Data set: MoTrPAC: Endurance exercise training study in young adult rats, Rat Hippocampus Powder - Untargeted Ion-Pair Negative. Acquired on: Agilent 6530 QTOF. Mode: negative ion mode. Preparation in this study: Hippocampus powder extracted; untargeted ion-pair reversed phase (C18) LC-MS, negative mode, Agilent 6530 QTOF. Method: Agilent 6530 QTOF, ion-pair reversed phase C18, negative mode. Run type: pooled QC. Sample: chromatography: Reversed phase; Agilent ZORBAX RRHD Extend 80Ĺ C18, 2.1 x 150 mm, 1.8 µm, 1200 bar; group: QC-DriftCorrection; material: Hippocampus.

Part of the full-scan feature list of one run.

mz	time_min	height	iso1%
447.034	1.00	7.4e3	-
709.014	1.00	4.9e3	-
463.009	1.02	1.2e4	-
740.965	1.02	9.1e3	41
658.963	1.02	8.1e3	-
1106.943	1.02	8.0e3	-
642.987	1.02	7.2e3	-
201.026	1.02	6.6e3	-
560.985	1.02	6.5e3	-
545.010	1.02	5.8e3	-
365.031	1.02	4.9e3	-
582.981	1.03	4.3e4	-
664.984	1.03	3.0e4	-
942.940	1.03	2.3e4	-
746.987	1.03	2.0e4	20
682.957	1.03	1.7e4	18
600.954	1.03	1.7e4	-
305.024	1.03	1.6e4	-
764.960	1.03	1.2e4	-
1024.943	1.03	1.2e4	39
478.984	1.03	1.1e4	-
1122.915	1.03	1.0e4	-
649.009	1.03	9.5e3	-
756.940	1.03	9.3e3	36
861.941	1.03	8.6e3	-
936.920	1.03	8.1e3	-
584.980	1.03	7.5e3	-
763.965	1.03	7.2e3	-
674.936	1.03	6.6e3	-
666.983	1.03	6.3e3	-
772.914	1.03	5.7e3	-
576.960	1.03	4.7e3	-
1188.881	1.08	1.3e4	-
696.960	1.12	1.1e5	17
794.941	1.12	1.1e5	19
614.953	1.12	1.0e5	16
712.934	1.12	1.0e5	20
141.023	1.12	9.9e4	-
598.979	1.12	9.2e4	17
778.966	1.12	9.0e4	22
810.915	1.12	8.4e4	21
892.922	1.12	8.1e4	23
876.947	1.12	7.5e4	23
680.984	1.12	7.2e4	19
974.927	1.12	6.5e4	29
990.903	1.12	5.7e4	29
630.928	1.12	5.6e4	18
418.992	1.12	5.4e4	12
908.895	1.12	5.1e4	23
958.952	1.12	5.0e4	-
860.972	1.12	4.9e4	22
583.003	1.12	4.4e4	19
762.991	1.12	4.3e4	22
1056.934	1.12	4.3e4	36
532.947	1.12	4.2e4	14
434.966	1.12	4.0e4	11
500.998	1.12	3.9e4	17
826.890	1.12	3.5e4	22
1088.883	1.12	3.4e4	38
336.985	1.12	3.3e4	9
1006.876	1.12	3.1e4	31
1170.889	1.12	3.0e4	48
1074.908	1.12	2.8e4	29
1040.958	1.12	2.7e4	34
942.978	1.12	2.6e4	28
1138.939	1.12	2.4e4	46
960.953	1.12	2.1e4	25
844.996	1.12	2.0e4	28
305.036	1.12	2.0e4	13
1186.864	1.12	1.9e4	-
924.871	1.12	1.9e4	22
1073.912	1.12	1.7e4	-
1104.858	1.12	1.7e4	-
747.017	1.12	1.6e4	24
646.903	1.12	1.5e4	21
239.004	1.12	1.5e4	-
223.029	1.12	1.4e4	-
1106.858	1.12	1.4e4	-
450.940	1.12	1.3e4	-
1122.960	1.12	1.3e4	41
548.921	1.12	1.2e4	-
1024.982	1.12	1.2e4	38
1022.852	1.12	1.1e4	35
744.883	1.12	1.0e4	-
352.960	1.12	9.8e3	-
387.042	1.12	9.2e3	-
798.940	1.12	8.6e3	-
814.914	1.12	8.2e3	-
1187.885	1.12	8.1e3	-
912.894	1.12	7.6e3	-
1092.885	1.12	7.4e3	29
1114.911	1.12	7.1e3	60
1163.904	1.12	6.6e3	-
1010.876	1.12	6.6e3	-
1106.986	1.12	6.5e3	45
1196.919	1.12	6.3e3	62
716.931	1.12	6.2e3	-
842.865	1.12	5.7e3	-
1024.910	1.12	5.7e3	-
1162.904	1.12	5.6e3	-
1113.913	1.12	5.6e3	-
1105.917	1.12	5.3e3	-
1032.906	1.12	5.3e3	63
700.960	1.12	5.3e3	-
1081.901	1.12	5.1e3	72
830.888	1.12	5.1e3	-
1009.005	1.12	5.1e3	38
732.907	1.12	5.0e3	-
1120.835	1.12	5.0e3	-
1065.924	1.12	4.9e3	-
1122.835	1.12	4.8e3	-
618.952	1.12	4.8e3	-
516.973	1.13	5.8e4	14
728.908	1.13	5.2e4	15
321.010	1.13	3.5e4	13
1154.915	1.13	3.3e4	40
156.998	1.13	3.1e4	-
403.017	1.13	2.9e4	14
665.010	1.13	2.8e4	23
485.024	1.13	1.5e4	20
927.003	1.13	1.0e4	35
59.016	1.13	9.4e3	-
896.919	1.13	9.0e3	-
1147.925	1.13	5.5e3	-
1130.886	1.13	5.3e3	-
550.921	1.13	5.3e3	-
1190.869	1.13	5.1e3	34
746.883	1.13	4.9e3	-
145.062	1.22	3.8e4	-
402.165	1.23	2.0e4	15
214.049	1.23	9.8e3	-
659.267	1.23	6.3e3	-
471.152	1.23	5.8e3	-
381.110	1.25	4.9e4	16
756.152	1.25	3.5e4	-
971.208	1.25	1.1e4	-
714.106	1.25	9.5e3	-
846.192	1.25	9.3e3	-
721.178	1.25	9.2e3	-
980.016	1.27	2.3e5	23
499.052	1.27	3.8e4	12
631.138	1.27	3.6e4	-
874.094	1.27	3.4e4	-
881.166	1.27	3.3e4	-
749.080	1.27	3.1e4	-
1006.180	1.27	2.5e4	-
624.065	1.27	2.4e4	23
506.123	1.27	1.5e4	-
1045.010	1.27	1.5e4	-
589.092	1.27	1.1e4	-
758.150	1.27	8.6e3	-
751.077	1.27	8.5e3	-
633.136	1.27	7.0e3	-
249.022	1.28	7.9e4	9
630.121	1.28	4.0e4	-
505.106	1.28	3.6e4	-
887.220	1.28	2.2e4	-
637.191	1.28	2.1e4	-
755.136	1.28	2.1e4	-
762.207	1.28	2.0e4	-
761.190	1.28	1.5e4	-
79.958	1.28	9.0e3	-
1017.271	1.28	7.6e3	-
1148.343	1.28	6.6e3	-
595.148	1.28	5.5e3	-
124.008	1.30	7.8e4	4
636.176	1.30	3.5e4	-
511.162	1.30	3.0e4	18
892.260	1.30	2.0e4	76
898.313	1.30	1.9e4	48
1160.454	1.30	1.6e4	48
767.246	1.30	1.2e4	-
643.248	1.30	1.1e4	26
768.262	1.30	1.1e4	-
380.092	1.30	9.3e3	-
1023.330	1.30	7.7e3	-
1154.398	1.30	7.3e3	-
1029.383	1.30	6.4e3	62
339.064	1.30	4.9e3	-
773.300	1.31	2.1e4	32
905.385	1.31	1.7e4	48
904.369	1.31	1.6e4	-
1166.507	1.31	1.4e4	52
387.164	1.31	1.2e4	28
1035.440	1.31	8.4e3	48
642.231	1.31	8.3e3	-
1041.494	1.31	5.8e3	39
779.355	1.33	1.3e5	31
1172.563	1.33	5.7e4	54
648.285	1.33	3.6e4	31
386.147	1.33	2.6e4	-
1178.617	1.33	2.3e4	44
517.216	1.33	2.2e4	-
654.341	1.33	2.2e4	29
785.410	1.33	1.8e4	37
392.202	1.33	1.7e4	15
130.063	1.33	1.3e4	6
910.424	1.33	1.2e4	62
255.077	1.33	1.2e4	10
523.271	1.33	1.0e4	-
